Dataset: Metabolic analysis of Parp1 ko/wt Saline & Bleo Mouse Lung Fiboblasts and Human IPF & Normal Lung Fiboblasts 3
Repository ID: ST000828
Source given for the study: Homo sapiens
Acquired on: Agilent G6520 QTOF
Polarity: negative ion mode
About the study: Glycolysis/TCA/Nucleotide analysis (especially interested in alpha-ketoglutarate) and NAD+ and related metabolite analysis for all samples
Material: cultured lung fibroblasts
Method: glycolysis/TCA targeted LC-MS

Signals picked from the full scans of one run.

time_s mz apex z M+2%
1280 288.911 1.7e3 - -
1280 332.913 8.9e2 - -
1280 94.980 8.0e2 - -
1280 270.879 6.5e2 - -
1281 134.892 9.1e2 - -
1283 959.978 1.1e3 - -
1283 325.018 7.2e2 - -
1283 114.925 6.7e2 - -
1283 171.101 6.0e2 - -
1283 129.091 5.9e2 - -
1284 331.918 6.2e2 - -
1284 229.008 5.8e2 - -
1285 284.266 9.7e2 - -
1285 168.912 7.7e2 - -
1285 310.899 7.2e2 - -
1285 214.915 6.5e2 - -
1286 338.991 1.7e3 - -
1286 196.906 6.6e2 - -
1287 364.888 8.5e2 - -
1287 250.975 6.8e2 - -
1287 306.856 6.1e2 - -
1288 311.909 5.9e2 - -
1288 121.030 5.9e2 - -
1289 330.917 1.7e3 - -
1289 176.044 9.1e2 - -
1289 208.070 6.7e2 - -
1289 982.386 6.1e2 - -
1290 755.982 8.2e2 - -
1291 257.924 9.2e2 - -
1291 134.892 9.0e2 - -
1292 193.053 8.0e2 - -
1292 130.088 6.1e2 - -
1293 504.940 1.3e3 - -
1293 325.013 7.9e2 - -
1293 310.902 6.1e2 - -
1293 522.913 6.0e2 - -
1294 270.932 1.1e3 - -
1294 484.961 9.6e2 - -
1294 1007.994 6.5e2 - -
1295 558.872 7.8e2 - -
